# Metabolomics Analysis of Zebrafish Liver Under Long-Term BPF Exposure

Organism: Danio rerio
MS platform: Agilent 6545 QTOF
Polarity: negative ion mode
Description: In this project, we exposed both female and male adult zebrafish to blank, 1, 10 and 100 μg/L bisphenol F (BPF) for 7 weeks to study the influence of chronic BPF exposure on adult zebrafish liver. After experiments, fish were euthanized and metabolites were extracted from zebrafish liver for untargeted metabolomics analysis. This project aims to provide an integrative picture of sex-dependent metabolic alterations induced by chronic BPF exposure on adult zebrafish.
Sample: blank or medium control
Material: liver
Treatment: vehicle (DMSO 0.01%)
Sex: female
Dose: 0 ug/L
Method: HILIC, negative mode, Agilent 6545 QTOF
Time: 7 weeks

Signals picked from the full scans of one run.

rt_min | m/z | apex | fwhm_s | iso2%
7.32 | 497.0 | 1.8e3 | 9 | -
7.32 | 479.0 | 1.5e3 | 8 | -
7.34 | 575.0 | 7.9e2 | 8 | -
7.35 | 503.2 | 4.8e3 | 10 | -
7.35 | 169.0 | 2.3e3 | 7 | -
7.35 | 247.0 | 1.8e3 | 8 | -
7.35 | 240.0 | 1.3e3 | 11 | -
7.35 | 336.9 | 1.1e3 | 12 | -
7.35 | 343.0 | 6.9e2 | 8 | -
7.37 | 310.9 | 8.0e2 | 11 | -
7.40 | 606.1 | 1.5e4 | 8 | 4
7.40 | 341.1 | 2.8e3 | 17 | -
7.40 | 106.0 | 7.6e2 | 16 | -
7.42 | 161.0 | 2.1e3 | 16 | -
7.44 | 503.2 | 6.0e3 | 8 | -
7.44 | 210.0 | 1.2e3 | 8 | -
7.47 | 426.0 | 3.9e3 | 10 | -
7.49 | 347.0 | 3.4e4 | 8 | -
7.49 | 229.0 | 3.0e3 | 8 | -
7.50 | 425.0 | 6.2e3 | 9 | -
7.50 | 521.0 | 4.6e3 | 9 | 11
7.50 | 503.0 | 3.2e3 | 10 | -
7.50 | 599.0 | 2.3e3 | 9 | 16
7.50 | 307.0 | 1.3e3 | 9 | -
7.50 | 613.1 | 1.2e3 | 8 | -
7.50 | 385.0 | 9.0e2 | 13 | -
7.50 | 403.0 | 6.7e2 | 12 | -
7.54 | 135.9 | 1.1e3 | 24 | -
7.57 | 315.0 | 8.5e2 | 5 | -
7.59 | 202.0 | 1.7e3 | 11 | -
7.59 | 279.9 | 9.5e2 | 11 | -
7.59 | 106.0 | 9.4e2 | 13 | -
7.60 | 252.9 | 3.3e3 | 20 | -
7.60 | 124.0 | 1.0e3 | 10 | -
7.62 | 237.0 | 3.5e3 | 8 | -
7.62 | 312.9 | 1.4e3 | 20 | -
7.62 | 348.9 | 7.2e2 | 21 | -
7.64 | 115.0 | 2.7e3 | 16 | -
7.64 | 153.0 | 2.3e3 | 8 | -
7.64 | 196.0 | 1.4e3 | 9 | -
7.65 | 207.0 | 2.0e3 | 9 | -
7.67 | 133.0 | 5.9e4 | 15 | 6
7.67 | 79.0 | 2.3e3 | 16 | -
7.67 | 234.9 | 1.2e3 | 20 | -
7.67 | 254.9 | 8.8e2 | 12 | -
7.67 | 140.0 | 8.3e2 | 8 | -
7.67 | 194.9 | 7.4e2 | 9 | -
7.69 | 97.0 | 7.3e3 | 16 | -
7.70 | 315.0 | 1.7e3 | 18 | 18
7.74 | 174.9 | 3.4e3 | 19 | -
7.74 | 236.0 | 8.2e2 | 21 | -
7.77 | 259.0 | 4.5e3 | 13 | -
7.77 | 237.0 | 3.4e3 | 12 | -
7.77 | 330.9 | 1.6e3 | 20 | -
7.79 | 337.0 | 1.4e3 | 11 | -
7.79 | 415.0 | 8.2e2 | 13 | -
7.85 | 433.0 | 9.8e2 | 12 | -
7.87 | 565.0 | 1.2e4 | 7 | 3
7.87 | 289.0 | 4.9e3 | 7 | -
7.87 | 367.0 | 1.5e3 | 7 | -
7.89 | 665.2 | 3.3e3 | 16 | -
7.89 | 463.0 | 7.7e2 | 6 | -
7.92 | 169.0 | 1.4e4 | 6 | 4
7.97 | 173.0 | 1.1e4 | 17 | -
7.99 | 232.9 | 2.3e3 | 18 | -
7.99 | 154.9 | 1.8e3 | 17 | -
7.99 | 362.1 | 1.1e3 | 8 | -
8.10 | 506.0 | 1.5e3 | 15 | -
8.14 | 259.0 | 4.9e3 | 7 | -
8.14 | 97.0 | 1.1e3 | 11 | -
8.17 | 101.0 | 3.7e3 | 16 | -
8.17 | 371.5 | 1.1e3 | 8 | -
8.20 | 145.0 | 7.4e2 | 16 | -
8.24 | 182.9 | 1.3e3 | 5 | -
8.30 | 117.0 | 4.5e4 | 9 | 6
8.30 | 161.0 | 1.4e4 | 10 | 6
8.30 | 73.0 | 1.4e4 | 10 | -
8.30 | 198.9 | 6.6e3 | 8 | -
8.30 | 154.9 | 4.0e3 | 8 | -
8.30 | 236.9 | 2.7e3 | 8 | -
8.30 | 200.9 | 9.8e2 | 8 | -
8.30 | 336.8 | 9.5e2 | 6 | -
8.30 | 298.9 | 9.3e2 | 8 | -
8.30 | 238.9 | 8.3e2 | 5 | -
8.30 | 156.9 | 7.8e2 | 6 | -
8.32 | 220.9 | 1.2e3 | 12 | -
8.32 | 101.0 | 1.1e3 | 9 | -
8.34 | 75.0 | 1.0e3 | 10 | -
8.40 | 182.9 | 2.4e3 | 12 | -
8.40 | 138.9 | 2.3e3 | 14 | -
8.44 | 204.9 | 1.1e3 | 7 | -
8.45 | 123.0 | 4.3e3 | 8 | -
8.47 | 101.0 | 1.8e4 | 11 | -
8.47 | 167.0 | 2.8e3 | 9 | -
8.47 | 145.0 | 2.7e3 | 12 | -
8.47 | 188.9 | 9.7e2 | 8 | -
8.64 | 611.1 | 1.2e3 | 8 | -
8.84 | 133.0 | 1.1e3 | 66 | -
8.85 | 104.0 | 2.7e3 | 124 | -
8.85 | 194.9 | 1.3e3 | 54 | -
8.87 | 579.0 | 2.3e3 | 9 | -
8.90 | 173.1 | 9.0e2 | 10 | -
8.94 | 97.0 | 1.1e3 | 19 | -
9.04 | 96.0 | 1.5e3 | 461 | -
9.14 | 97.0 | 9.9e2 | 11 | -
9.20 | 320.1 | 6.8e3 | 8 | -
9.20 | 302.1 | 2.1e3 | 8 | -
9.50 | 112.9 | 1.1e3 | 10 | -
9.61 | 97.0 | 1.0e3 | 9 | -
9.74 | 270.0 | 1.7e3 | 13 | -
9.94 | 163.0 | 7.0e2 | 149 | -
10.02 | 97.0 | 9.3e2 | 6 | -
10.21 | 97.0 | 9.7e2 | 8 | -
10.26 | 97.0 | 1.1e3 | 8 | -
10.27 | 310.9 | 2.1e3 | 317 | -
10.34 | 135.9 | 2.5e3 | 150 | -
10.41 | 137.9 | 1.1e3 | 152 | -
10.69 | 97.0 | 1.0e3 | 29 | -
11.04 | 292.9 | 1.6e3 | 315 | -
11.11 | 97.0 | 1.0e3 | 21 | -
11.24 | 97.0 | 1.0e3 | 9 | -
11.41 | 97.0 | 1.0e3 | 11 | -
11.64 | 370.9 | 8.0e2 | 300 | -
11.69 | 154.9 | 3.2e3 | 341 | -
11.77 | 232.9 | 4.7e3 | 332 | -
12.09 | 173.0 | 2.1e4 | 350 | -
12.16 | 97.0 | 1.1e3 | 88 | -
12.22 | 175.0 | 1.6e3 | 441 | -
12.24 | 174.0 | 1.9e3 | 348 | -
12.42 | 233.9 | 7.6e2 | 314 | -
12.96 | 208.9 | 8.5e2 | 340 | -
13.13 | 97.0 | 9.5e2 | 181 | -
14.34 | 91.0 | 1.9e3 | 402 | -
15.94 | 293.2 | 6.7e2 | 12 | -
16.01 | 337.9 | 1.7e3 | 5 | -
16.03 | 249.0 | 4.6e4 | 5 | -
16.08 | 119.0 | 4.1e4 | 6 | -
16.08 | 966.0 | 6.1e3 | 15 | -
16.83 | 119.0 | 1.4e4 | 7 | -
17.65 | 119.0 | 1.3e4 | 12 | -
17.86 | 119.0 | 1.3e4 | 21 | -
18.23 | 119.0 | 1.2e4 | 8 | -
18.55 | 119.0 | 1.2e4 | 33 | -
19.11 | 119.0 | 1.2e4 | 26 | -
19.55 | 119.0 | 1.2e4 | 8 | -
19.70 | 119.0 | 1.2e4 | 12 | -
19.82 | 119.0 | 1.1e4 | 9 | -
20.07 | 119.0 | 1.2e4 | 7 | -
20.33 | 119.0 | 1.1e4 | 4 | -
20.47 | 119.0 | 1.1e4 | 10 | -
20.57 | 119.0 | 1.2e4 | 24 | -
20.97 | 119.0 | 1.1e4 | 4 | -
21.63 | 119.0 | 1.1e4 | 21 | -
22.52 | 119.0 | 1.1e4 | 12 | -
23.05 | 119.0 | 1.1e4 | 15 | -
23.35 | 119.0 | 1.1e4 | 13 | -
23.49 | 119.0 | 1.1e4 | 8 | -
23.60 | 119.0 | 1.1e4 | 6 | -
23.69 | 119.0 | 1.1e4 | 8 | -
